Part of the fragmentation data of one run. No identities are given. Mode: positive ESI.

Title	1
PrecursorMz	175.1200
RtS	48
m/z, intensidade
84.045, 0.40
85.049, 0.03
97.994, 0.05
107.001, 0.06
116.007, 0.08
129.103, 0.29
130.051, 0.17
130.087, 0.03
134.957, 0.03
158.082, 1.00
159.083, 0.08
END

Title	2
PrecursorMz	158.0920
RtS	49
m/z, intensidade
67.992, 0.15
72.044, 0.17
76.997, 0.20
84.082, 0.71
85.029, 0.43
86.005, 0.16
96.962, 0.17
97.970, 0.13
97.994, 0.43
107.001, 1.00
111.092, 0.17
112.076, 0.15
116.005, 0.74
130.086, 0.51
END

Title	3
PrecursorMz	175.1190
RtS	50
m/z, intensidade
84.045, 0.33
97.994, 0.06
107.000, 0.11
116.006, 0.09
129.103, 0.25
130.050, 0.15
130.087, 0.05
134.955, 0.05
158.082, 1.00
159.084, 0.09
END

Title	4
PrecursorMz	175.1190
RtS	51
m/z, intensidade
84.045, 0.37
85.028, 0.03
96.963, 0.05
97.994, 0.06
107.001, 0.16
116.006, 0.10
129.103, 0.22
130.050, 0.18
134.957, 0.04
147.042, 0.03
158.081, 1.00
159.084, 0.13
END

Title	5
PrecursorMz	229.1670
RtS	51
m/z, intensidade
70.066, 0.19
98.097, 0.14
112.076, 0.12
124.077, 0.12
140.071, 0.11
142.086, 0.80
143.090, 0.11
150.952, 1.00
152.951, 0.17
158.080, 0.20
169.907, 0.19
170.082, 0.19
171.946, 0.12
180.941, 0.11
END

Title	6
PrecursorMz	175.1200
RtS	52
m/z, intensidade
84.045, 0.29
97.995, 0.06
102.056, 0.05
107.000, 0.17
116.006, 0.14
117.934, 0.05
129.103, 0.23
130.051, 0.16
130.087, 0.05
134.957, 0.06
137.003, 0.04
147.044, 0.07
158.082, 1.00
159.086, 0.11
END

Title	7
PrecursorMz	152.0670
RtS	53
m/z, intensidade
72.937, 0.29
109.051, 0.04
110.036, 0.28
113.964, 0.56
134.048, 0.03
135.031, 1.00
136.016, 0.07
136.033, 0.06
END

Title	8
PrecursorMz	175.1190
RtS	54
m/z, intensidade
84.045, 0.31
96.962, 0.06
97.996, 0.06
102.056, 0.04
107.001, 0.18
116.005, 0.14
129.103, 0.26
130.050, 0.16
130.087, 0.05
134.958, 0.07
137.000, 0.05
147.045, 0.07
158.082, 1.00
159.085, 0.11
END

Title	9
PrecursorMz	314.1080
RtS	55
m/z, intensidade
97.029, 0.32
136.063, 1.00
137.065, 0.08
143.017, 0.04
164.057, 0.05
178.072, 0.04
248.079, 0.03
296.081, 0.09
END

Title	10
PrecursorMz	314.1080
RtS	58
m/z, intensidade
97.029, 0.40
136.062, 1.00
137.064, 0.09
143.017, 0.03
153.018, 0.10
164.058, 0.05
178.072, 0.05
179.038, 0.03
296.082, 0.09
END

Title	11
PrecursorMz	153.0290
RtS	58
m/z, intensidade
72.937, 0.42
79.019, 0.11
97.029, 0.04
99.008, 0.08
107.000, 0.03
107.015, 0.06
113.964, 1.00
114.963, 0.05
125.023, 0.49
126.026, 0.04
135.030, 0.12
END

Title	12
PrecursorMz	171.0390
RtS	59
m/z, intensidade
81.034, 0.20
84.045, 0.17
89.940, 0.41
96.962, 0.52
107.013, 0.32
109.029, 0.61
112.956, 0.52
125.025, 0.39
127.040, 0.60
128.952, 0.29
130.967, 0.48
153.019, 1.00
154.020, 0.13
158.081, 0.43
END

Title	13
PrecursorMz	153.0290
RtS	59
m/z, intensidade
72.938, 0.44
79.019, 0.21
97.028, 0.07
99.008, 0.11
107.013, 0.06
110.036, 0.05
111.970, 0.04
113.965, 1.00
114.965, 0.05
115.965, 0.03
125.025, 0.73
126.026, 0.10
135.032, 0.17
END

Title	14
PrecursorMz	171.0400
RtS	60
m/z, intensidade
81.034, 0.14
89.940, 0.15
96.962, 0.19
107.014, 0.32
109.029, 0.67
112.957, 0.18
125.024, 0.33
127.040, 0.55
128.952, 0.14
130.968, 0.21
135.008, 0.09
153.019, 1.00
154.022, 0.09
158.081, 0.17
END

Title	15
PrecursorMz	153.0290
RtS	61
m/z, intensidade
72.938, 0.24
79.018, 0.22
84.082, 0.04
97.029, 0.04
99.007, 0.07
107.013, 0.13
113.965, 0.52
125.024, 1.00
126.027, 0.07
135.030, 0.05
143.035, 0.06
END

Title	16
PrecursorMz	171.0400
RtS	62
m/z, intensidade
81.034, 0.16
89.940, 0.14
96.961, 0.19
107.014, 0.34
109.029, 0.66
112.955, 0.17
125.024, 0.33
127.040, 0.53
128.951, 0.10
130.967, 0.16
135.009, 0.08
153.019, 1.00
154.022, 0.10
158.082, 0.16
END

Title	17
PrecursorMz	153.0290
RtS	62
m/z, intensidade
72.937, 0.47
79.018, 0.24
84.083, 0.05
97.029, 0.06
99.007, 0.05
107.014, 0.14
111.967, 0.07
111.986, 0.04
113.965, 1.00
114.964, 0.04
125.024, 0.96
126.029, 0.06
135.032, 0.03
143.037, 0.04
END

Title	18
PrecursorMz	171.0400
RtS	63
m/z, intensidade
81.034, 0.12
89.941, 0.24
96.961, 0.21
107.014, 0.28
109.029, 0.49
112.956, 0.23
125.023, 0.32
127.040, 0.44
128.952, 0.15
130.966, 0.21
135.009, 0.08
153.019, 1.00
154.021, 0.08
158.082, 0.16
END

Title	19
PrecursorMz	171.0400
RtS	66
m/z, intensidade
81.034, 0.12
89.940, 0.18
96.962, 0.18
107.013, 0.25
109.029, 0.51
112.957, 0.16
125.024, 0.27
127.040, 0.46
128.951, 0.11
130.967, 0.18
135.008, 0.09
153.019, 1.00
154.022, 0.07
158.082, 0.19
END

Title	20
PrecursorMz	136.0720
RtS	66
m/z, intensidade
80.945, 0.20
81.034, 0.10
94.043, 0.20
96.960, 0.16
98.961, 1.00
98.984, 0.51
106.997, 0.11
107.998, 0.17
110.074, 0.10
111.009, 0.15
116.007, 0.15
119.035, 0.80
121.971, 0.17
122.037, 0.15
END

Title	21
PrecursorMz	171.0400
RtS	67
m/z, intensidade
81.035, 0.11
89.940, 0.51
96.962, 0.51
107.013, 0.25
109.029, 0.47
112.957, 0.45
125.024, 0.24
127.041, 0.46
128.952, 0.34
129.103, 0.10
130.967, 0.54
135.007, 0.10
153.019, 1.00
158.082, 0.27
END

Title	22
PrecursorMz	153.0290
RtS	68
m/z, intensidade
71.952, 0.03
72.938, 0.46
79.017, 0.05
99.009, 0.04
113.964, 1.00
114.965, 0.05
115.966, 0.07
125.024, 0.21
137.025, 0.10
END

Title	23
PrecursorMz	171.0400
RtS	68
m/z, intensidade
84.044, 0.16
89.940, 0.88
96.961, 0.94
107.014, 0.18
109.030, 0.40
112.957, 0.94
113.963, 0.14
125.023, 0.29
127.042, 0.37
128.952, 0.59
129.103, 0.19
130.968, 1.00
153.019, 0.87
158.081, 0.53
END

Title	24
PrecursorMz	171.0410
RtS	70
m/z, intensidade
84.044, 0.19
89.941, 0.78
96.961, 0.88
109.029, 0.29
112.956, 1.00
125.024, 0.14
127.040, 0.27
128.951, 0.69
129.102, 0.18
130.086, 0.28
130.968, 0.88
152.070, 0.16
153.019, 0.75
158.082, 0.57
END

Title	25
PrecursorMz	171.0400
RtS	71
m/z, intensidade
71.929, 0.15
84.046, 0.22
89.940, 0.76
96.961, 0.95
107.013, 0.15
109.029, 0.18
112.957, 0.93
127.040, 0.20
128.951, 0.58
129.104, 0.13
130.088, 0.13
130.967, 1.00
153.019, 0.65
158.082, 0.79
END

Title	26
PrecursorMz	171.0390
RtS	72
m/z, intensidade
84.045, 0.32
89.940, 0.61
96.962, 0.71
97.963, 0.08
109.029, 0.13
112.957, 0.77
114.973, 0.07
127.038, 0.08
128.951, 0.47
129.102, 0.25
130.050, 0.14
130.967, 0.50
153.020, 0.24
158.082, 1.00
END

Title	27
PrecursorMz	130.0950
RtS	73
m/z, intensidade
72.937, 0.05
84.044, 0.14
84.081, 0.03
85.029, 1.00
86.033, 0.06
89.938, 0.05
96.961, 0.03
103.056, 0.29
104.057, 0.04
112.077, 0.15
113.964, 0.07
END

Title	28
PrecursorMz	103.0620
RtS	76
m/z, intensidade
56.056, 0.03
76.031, 0.08
77.039, 1.00
78.042, 0.06
79.053, 0.08
88.078, 0.05
END

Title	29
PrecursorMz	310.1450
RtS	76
m/z, intensidade
97.029, 0.09
120.081, 0.38
127.040, 0.13
132.081, 0.32
143.059, 0.12
161.069, 0.10
166.087, 0.46
178.087, 0.30
244.097, 0.12
246.113, 0.18
264.123, 0.90
265.126, 0.14
292.118, 1.00
293.123, 0.16
END

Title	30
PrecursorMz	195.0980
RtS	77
m/z, intensidade
110.071, 0.08
113.964, 0.25
118.926, 0.18
121.077, 0.17
133.028, 0.09
133.950, 0.31
134.955, 0.07
135.046, 0.15
135.091, 0.16
136.934, 0.07
138.067, 1.00
139.071, 0.11
163.088, 0.43
181.097, 0.24
END

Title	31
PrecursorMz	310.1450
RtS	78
m/z, intensidade
97.029, 0.06
120.082, 0.39
127.039, 0.08
132.081, 0.25
143.059, 0.08
161.070, 0.08
166.087, 0.41
178.087, 0.22
244.097, 0.15
246.113, 0.16
264.123, 0.77
265.127, 0.13
292.119, 1.00
293.121, 0.18
END

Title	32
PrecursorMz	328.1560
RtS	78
m/z, intensidade
120.081, 0.14
132.082, 0.08
143.060, 0.04
166.087, 0.32
178.088, 0.13
244.098, 0.18
246.114, 0.09
264.123, 0.50
265.128, 0.09
282.134, 0.07
292.118, 0.89
293.121, 0.17
310.129, 1.00
311.131, 0.18
END

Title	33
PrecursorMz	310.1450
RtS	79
m/z, intensidade
97.028, 0.08
120.082, 0.29
132.081, 0.23
143.057, 0.07
161.067, 0.09
166.087, 0.41
167.091, 0.05
178.087, 0.19
244.096, 0.14
246.113, 0.19
264.123, 0.74
265.128, 0.11
292.119, 1.00
293.121, 0.17
END

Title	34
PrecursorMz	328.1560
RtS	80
m/z, intensidade
120.082, 0.16
127.040, 0.04
132.082, 0.11
166.087, 0.29
178.087, 0.21
244.098, 0.14
246.113, 0.09
264.124, 0.45
265.128, 0.08
282.133, 0.06
292.119, 0.86
293.122, 0.15
310.129, 1.00
311.134, 0.21
END

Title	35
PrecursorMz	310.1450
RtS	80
m/z, intensidade
97.029, 0.11
120.081, 0.22
127.039, 0.11
132.082, 0.17
143.058, 0.12
161.069, 0.09
166.087, 0.35
178.087, 0.20
244.098, 0.17
246.113, 0.20
264.124, 0.82
265.125, 0.14
292.118, 1.00
293.120, 0.19
END

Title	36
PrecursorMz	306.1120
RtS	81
m/z, intensidade
120.081, 0.24
127.039, 0.08
132.082, 0.14
138.055, 0.15
139.039, 0.46
143.056, 0.08
166.086, 0.28
168.066, 0.13
178.087, 0.18
230.916, 0.12
244.097, 0.10
246.114, 0.23
264.124, 0.76
292.119, 1.00
END

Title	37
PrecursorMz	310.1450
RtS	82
m/z, intensidade
97.029, 0.09
120.082, 0.23
127.039, 0.12
132.081, 0.22
143.058, 0.09
161.069, 0.10
166.087, 0.37
178.086, 0.18
244.097, 0.17
246.114, 0.19
264.124, 0.74
265.125, 0.12
292.119, 1.00
293.122, 0.23
END

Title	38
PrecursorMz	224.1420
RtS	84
m/z, intensidade
79.055, 0.10
91.056, 0.04
93.070, 0.38
97.968, 0.15
101.950, 0.06
121.065, 0.26
136.041, 0.17
141.960, 0.08
165.054, 1.00
166.053, 0.27
167.069, 0.04
180.072, 0.14
182.083, 0.07
207.080, 0.09
END

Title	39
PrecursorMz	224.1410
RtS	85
m/z, intensidade
70.065, 0.09
72.044, 0.17
79.055, 0.08
93.070, 0.40
97.970, 0.17
106.033, 0.08
121.065, 0.36
136.077, 0.07
152.070, 0.12
165.055, 1.00
166.060, 0.21
179.032, 0.17
180.067, 0.38
182.082, 0.20
END

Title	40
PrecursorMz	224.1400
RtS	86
m/z, intensidade
70.065, 0.13
93.071, 0.12
97.971, 0.05
121.065, 0.12
136.076, 0.15
139.002, 0.06
152.071, 0.26
154.087, 0.08
162.056, 0.05
165.055, 0.53
180.066, 1.00
181.070, 0.11
182.081, 0.43
208.061, 0.17
END

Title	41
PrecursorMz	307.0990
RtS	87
m/z, intensidade
135.118, 0.10
139.039, 1.00
145.059, 0.22
163.037, 0.19
166.085, 0.16
178.084, 0.12
221.985, 0.12
230.920, 0.43
244.098, 0.11
249.870, 0.17
250.990, 0.16
264.125, 0.23
292.116, 0.31
307.096, 0.09
END

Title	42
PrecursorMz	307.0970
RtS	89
m/z, intensidade
139.039, 1.00
140.044, 0.11
158.083, 0.05
163.038, 0.08
181.052, 0.10
205.046, 0.06
205.988, 0.05
230.917, 0.18
249.871, 0.06
250.987, 0.12
251.993, 0.26
264.118, 0.05
265.027, 0.06
292.120, 0.11
END

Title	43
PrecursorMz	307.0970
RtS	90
m/z, intensidade
139.040, 1.00
140.044, 0.07
151.035, 0.03
163.039, 0.11
164.998, 0.06
181.051, 0.09
181.072, 0.06
205.989, 0.14
219.020, 0.08
230.914, 0.03
233.984, 0.09
249.998, 0.03
250.985, 0.05
251.994, 0.44
END

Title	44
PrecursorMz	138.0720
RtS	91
m/z, intensidade
69.045, 0.24
83.059, 0.25
86.003, 0.15
96.962, 0.09
98.963, 0.58
98.986, 0.17
100.959, 0.10
108.056, 0.11
109.041, 0.09
110.072, 1.00
111.043, 0.22
121.031, 0.22
122.060, 0.40
123.042, 0.18
END

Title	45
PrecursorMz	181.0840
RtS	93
m/z, intensidade
96.055, 0.09
97.969, 1.00
98.962, 0.10
108.056, 0.12
110.070, 0.07
135.046, 0.18
135.069, 0.13
137.083, 0.34
138.067, 0.37
141.959, 0.43
163.040, 0.57
163.063, 0.68
164.042, 0.08
164.066, 0.07
END

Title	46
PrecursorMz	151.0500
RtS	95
m/z, intensidade
70.942, 0.03
72.937, 0.50
111.969, 0.07
111.985, 0.06
113.964, 1.00
123.043, 0.09
133.027, 0.04
END

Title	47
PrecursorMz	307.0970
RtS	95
m/z, intensidade
139.040, 1.00
140.042, 0.11
151.041, 0.07
163.040, 0.11
169.051, 0.05
181.050, 0.11
223.060, 0.04
END

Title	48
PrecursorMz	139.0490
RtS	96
m/z, intensidade
76.999, 0.10
80.945, 0.11
96.960, 0.09
97.970, 0.12
98.960, 0.81
98.985, 0.36
100.958, 0.28
102.014, 1.00
109.076, 0.12
111.045, 0.21
121.029, 0.13
121.074, 0.27
121.972, 0.11
125.024, 0.12
END

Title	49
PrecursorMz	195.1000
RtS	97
m/z, intensidade
71.951, 0.06
72.937, 0.10
110.071, 0.06
113.942, 0.06
113.964, 0.45
118.924, 0.08
123.044, 0.05
133.950, 0.13
134.955, 0.05
135.047, 0.19
138.066, 1.00
139.069, 0.08
140.048, 0.16
155.073, 0.05
END

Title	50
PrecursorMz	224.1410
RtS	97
m/z, intensidade
58.065, 0.05
79.055, 0.04
93.070, 0.33
97.969, 0.11
119.053, 0.05
121.065, 0.27
141.961, 0.08
165.055, 1.00
166.060, 0.08
177.061, 0.03
182.154, 0.03
END

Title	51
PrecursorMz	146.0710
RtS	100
m/z, intensidade
91.054, 0.11
117.057, 0.03
118.066, 1.00
119.069, 0.10
END

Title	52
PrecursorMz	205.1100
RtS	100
m/z, intensidade
118.066, 0.14
132.082, 0.04
144.081, 0.19
146.061, 0.92
147.064, 0.10
159.092, 0.07
170.061, 0.07
188.071, 1.00
189.074, 0.13
END

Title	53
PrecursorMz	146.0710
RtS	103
m/z, intensidade
62.019, 0.08
89.940, 0.23
91.056, 0.47
96.963, 0.09
103.956, 0.17
105.955, 0.18
112.956, 0.30
117.066, 0.17
118.065, 1.00
119.050, 0.99
127.055, 0.08
130.969, 0.10
133.091, 0.13
134.923, 0.09
END

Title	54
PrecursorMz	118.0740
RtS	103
m/z, intensidade
58.064, 0.26
59.073, 0.08
77.040, 1.00
78.048, 0.04
91.055, 0.56
94.041, 0.05
96.053, 0.04
102.011, 0.05
104.058, 0.05
END

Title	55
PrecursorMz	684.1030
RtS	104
m/z, intensidade
264.980, 1.00
265.984, 0.23
309.022, 0.74
323.993, 0.34
327.032, 0.62
368.035, 0.25
368.989, 0.43
371.021, 0.51
394.015, 0.38
412.024, 0.85
430.035, 0.43
438.003, 0.32
456.014, 0.63
474.024, 0.36
END

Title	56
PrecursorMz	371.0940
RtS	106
m/z, intensidade
107.050, 0.52
123.045, 0.52
139.040, 1.00
147.067, 0.50
151.043, 0.47
160.993, 0.74
180.034, 0.54
205.008, 0.68
205.024, 0.88
222.070, 0.60
223.068, 0.60
227.066, 0.43
231.029, 0.46
357.085, 0.51
END

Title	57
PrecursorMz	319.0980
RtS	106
m/z, intensidade
139.040, 0.66
151.040, 1.00
153.053, 0.06
163.040, 0.30
169.050, 0.07
181.051, 0.22
193.051, 0.17
231.063, 0.08
233.081, 0.10
259.057, 0.12
283.060, 0.07
301.071, 0.18
302.076, 0.07
302.112, 0.07
END

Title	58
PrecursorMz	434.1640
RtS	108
m/z, intensidade
116.071, 0.11
139.040, 0.05
151.039, 0.15
163.040, 0.04
267.049, 0.04
301.070, 0.05
319.081, 1.00
320.085, 0.18
END

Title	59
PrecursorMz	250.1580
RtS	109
m/z, intensidade
84.081, 1.00
85.084, 0.09
121.030, 0.04
169.906, 0.15
177.055, 0.22
178.059, 0.04
193.089, 0.04
205.051, 0.15
END

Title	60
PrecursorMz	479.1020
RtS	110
m/z, intensidade
139.038, 0.04
153.019, 1.00
163.039, 0.04
171.029, 0.04
175.106, 0.04
303.087, 0.03
309.060, 0.72
310.060, 0.11
311.062, 0.07
399.003, 0.03
411.064, 0.03
END

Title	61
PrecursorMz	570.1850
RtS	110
m/z, intensidade
70.065, 0.16
112.088, 0.16
153.019, 0.21
205.049, 0.10
233.040, 0.06
238.111, 0.11
250.106, 1.00
251.112, 0.14
262.107, 0.54
263.109, 0.09
341.061, 0.08
400.142, 0.49
403.108, 0.13
553.138, 0.09
END

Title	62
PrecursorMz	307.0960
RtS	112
m/z, intensidade
139.040, 1.00
140.043, 0.09
147.046, 0.05
151.039, 0.08
163.039, 0.06
169.049, 0.05
169.069, 0.09
181.050, 0.10
195.066, 0.03
223.061, 0.05
230.912, 0.04
247.061, 0.05
278.190, 0.06
307.099, 0.09
END

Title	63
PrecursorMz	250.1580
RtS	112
m/z, intensidade
84.081, 1.00
85.085, 0.05
169.907, 0.06
211.083, 0.07
END

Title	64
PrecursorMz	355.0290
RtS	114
m/z, intensidade
139.039, 1.00
145.049, 0.09
153.014, 0.32
163.039, 0.29
174.055, 0.16
181.051, 0.09
208.011, 0.10
233.036, 0.10
313.075, 0.13
314.995, 0.12
315.996, 0.12
317.965, 0.12
317.997, 0.17
336.998, 0.12
END

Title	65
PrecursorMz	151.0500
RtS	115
m/z, intensidade
70.943, 0.05
72.937, 0.62
77.039, 0.08
95.049, 0.08
107.050, 0.05
111.969, 0.08
113.964, 0.97
123.045, 1.00
124.047, 0.06
125.024, 0.05
125.061, 0.06
133.029, 0.47
134.033, 0.05
135.045, 0.08
END

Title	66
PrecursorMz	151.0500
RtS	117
m/z, intensidade
70.957, 0.03
72.937, 0.50
84.056, 0.04
111.969, 0.08
113.964, 1.00
123.045, 0.20
125.023, 0.04
133.032, 0.07
END

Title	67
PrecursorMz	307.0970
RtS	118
m/z, intensidade
139.040, 1.00
140.043, 0.10
151.040, 0.06
163.040, 0.10
169.051, 0.04
181.051, 0.10
195.067, 0.03
223.059, 0.03
END

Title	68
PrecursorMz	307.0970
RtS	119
m/z, intensidade
139.040, 1.00
140.044, 0.08
151.040, 0.07
163.040, 0.11
169.051, 0.04
181.050, 0.11
195.066, 0.04
223.061, 0.04
END

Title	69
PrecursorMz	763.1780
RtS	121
m/z, intensidade
139.039, 0.25
151.039, 0.17
155.035, 0.20
179.034, 0.13
263.054, 0.16
277.070, 0.13
287.055, 0.58
305.066, 1.00
306.069, 0.17
317.066, 0.22
425.086, 0.27
443.097, 0.38
591.150, 0.13
595.108, 0.11
END

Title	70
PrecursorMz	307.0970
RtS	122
m/z, intensidade
139.040, 1.00
140.043, 0.11
151.040, 0.06
163.040, 0.10
181.050, 0.09
221.986, 0.03
223.059, 0.04
END

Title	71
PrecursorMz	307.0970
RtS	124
m/z, intensidade
139.040, 1.00
140.044, 0.11
147.044, 0.04
151.039, 0.05
163.041, 0.09
169.048, 0.06
181.050, 0.14
195.064, 0.04
221.985, 0.03
223.060, 0.04
243.062, 0.03
END

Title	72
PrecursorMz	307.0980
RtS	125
m/z, intensidade
139.040, 1.00
147.046, 0.05
151.042, 0.10
157.077, 0.11
158.061, 0.07
163.040, 0.12
175.087, 0.16
181.050, 0.16
195.064, 0.04
228.989, 0.06
230.918, 0.06
243.077, 0.06
261.085, 0.05
289.079, 0.05
END

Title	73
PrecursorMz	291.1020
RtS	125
m/z, intensidade
123.045, 0.46
124.049, 0.04
139.040, 1.00
139.074, 0.04
140.043, 0.09
147.045, 0.17
151.039, 0.03
165.056, 0.22
207.066, 0.15
END

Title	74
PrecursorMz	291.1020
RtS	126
m/z, intensidade
123.045, 0.45
124.048, 0.04
139.040, 1.00
140.043, 0.08
147.045, 0.17
150.111, 0.05
151.040, 0.03
165.055, 0.21
169.050, 0.03
207.066, 0.15
END

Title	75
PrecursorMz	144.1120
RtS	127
m/z, intensidade
71.049, 0.15
84.045, 0.22
84.081, 0.30
112.077, 1.00
113.080, 0.08
END

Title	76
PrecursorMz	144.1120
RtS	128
m/z, intensidade
71.050, 0.14
84.045, 0.21
84.082, 0.31
91.054, 0.06
99.044, 0.04
102.012, 0.06
103.956, 0.03
112.076, 1.00
113.079, 0.08
119.049, 0.12
END

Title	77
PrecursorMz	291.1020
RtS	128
m/z, intensidade
123.045, 0.39
124.048, 0.05
139.039, 1.00
140.042, 0.04
140.050, 0.04
147.044, 0.15
165.056, 0.24
169.049, 0.03
179.069, 0.03
207.065, 0.16
208.953, 0.14
249.078, 0.04
END

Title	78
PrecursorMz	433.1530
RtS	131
m/z, intensidade
127.040, 1.00
139.037, 0.10
153.020, 0.08
194.081, 0.24
195.083, 0.07
195.097, 0.15
201.092, 0.08
240.935, 0.08
266.104, 0.09
273.078, 0.35
302.161, 0.17
303.058, 0.09
375.075, 0.08
390.167, 0.07
END

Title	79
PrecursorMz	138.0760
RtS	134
m/z, intensidade
69.045, 0.20
83.060, 0.30
94.031, 0.16
98.962, 0.22
98.985, 0.10
100.958, 0.09
109.040, 0.10
110.072, 1.00
120.045, 0.10
121.030, 0.05
122.025, 0.20
122.038, 0.07
122.062, 0.05
123.043, 0.22
END

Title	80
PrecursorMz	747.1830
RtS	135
m/z, intensidade
123.045, 0.17
127.040, 0.22
139.040, 0.36
151.039, 0.30
247.059, 0.17
275.054, 0.36
277.071, 0.16
287.055, 0.75
289.070, 0.55
305.066, 1.00
317.065, 0.27
409.090, 0.22
425.087, 0.37
443.097, 0.44
END

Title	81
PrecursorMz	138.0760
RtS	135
m/z, intensidade
69.045, 0.15
83.060, 0.29
93.035, 0.11
94.040, 0.13
96.962, 0.10
97.968, 0.07
98.960, 0.47
98.985, 0.27
100.957, 0.14
109.042, 0.07
110.072, 1.00
111.044, 0.09
122.035, 0.40
123.042, 0.27
END

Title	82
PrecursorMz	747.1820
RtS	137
m/z, intensidade
123.044, 0.32
127.039, 0.39
139.040, 0.22
179.034, 0.22
263.056, 0.21
275.056, 0.43
287.055, 1.00
288.058, 0.19
299.055, 0.19
305.065, 0.90
317.066, 0.46
409.092, 0.28
425.086, 0.58
443.098, 0.63
END

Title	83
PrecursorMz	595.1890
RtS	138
m/z, intensidade
379.081, 0.23
409.092, 0.31
427.102, 0.29
439.102, 0.27
457.113, 1.00
458.117, 0.27
475.123, 0.29
481.112, 0.24
499.124, 0.23
511.124, 0.24
523.124, 0.22
541.133, 0.32
559.145, 0.37
577.155, 0.32
END

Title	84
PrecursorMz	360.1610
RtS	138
m/z, intensidade
123.044, 0.03
139.039, 0.03
190.088, 0.04
191.070, 0.09
208.097, 1.00
209.100, 0.13
325.107, 0.09
342.136, 0.07
343.121, 0.07
END

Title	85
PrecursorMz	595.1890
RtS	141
m/z, intensidade
341.983, 0.29
361.968, 0.28
367.962, 0.26
409.091, 0.31
427.103, 0.25
433.112, 0.30
439.102, 0.26
457.111, 1.00
475.123, 0.24
481.110, 0.22
512.006, 0.36
513.010, 0.29
559.143, 0.29
577.154, 0.28
END

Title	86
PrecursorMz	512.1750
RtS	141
m/z, intensidade
123.043, 0.13
147.044, 0.21
191.073, 0.14
203.070, 0.32
208.098, 0.71
220.097, 0.80
221.097, 0.15
325.107, 0.49
342.134, 1.00
343.117, 0.33
343.139, 0.25
479.100, 0.15
495.118, 0.13
497.108, 0.36
END

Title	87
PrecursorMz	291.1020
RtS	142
m/z, intensidade
123.045, 0.45
124.048, 0.04
139.040, 1.00
139.075, 0.05
140.043, 0.08
147.045, 0.17
165.055, 0.21
207.066, 0.15
END

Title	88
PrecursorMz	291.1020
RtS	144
m/z, intensidade
123.045, 0.45
124.048, 0.04
139.040, 1.00
140.043, 0.09
147.045, 0.17
151.040, 0.03
165.055, 0.22
207.065, 0.16
273.076, 0.03
END

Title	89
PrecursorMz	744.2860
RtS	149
m/z, intensidade
139.039, 0.35
250.108, 0.89
262.107, 0.50
400.137, 0.31
401.142, 0.11
407.076, 0.23
419.072, 0.14
425.087, 0.41
437.085, 0.28
455.099, 0.14
570.159, 1.00
571.162, 0.31
575.115, 0.19
593.132, 0.11
END

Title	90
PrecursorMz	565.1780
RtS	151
m/z, intensidade
379.081, 0.26
391.081, 0.16
409.092, 0.69
410.095, 0.18
427.103, 1.00
428.106, 0.25
445.109, 0.17
481.113, 0.35
499.124, 0.33
511.124, 0.71
512.127, 0.22
529.135, 0.54
530.138, 0.16
547.145, 0.38
END

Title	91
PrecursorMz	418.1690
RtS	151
m/z, intensidade
177.055, 0.05
205.050, 0.17
250.108, 1.00
251.111, 0.16
262.107, 0.09
327.085, 0.05
355.082, 0.03
400.139, 0.15
401.142, 0.03
END

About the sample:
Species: Camellia sinensis
Material: green tea
Title: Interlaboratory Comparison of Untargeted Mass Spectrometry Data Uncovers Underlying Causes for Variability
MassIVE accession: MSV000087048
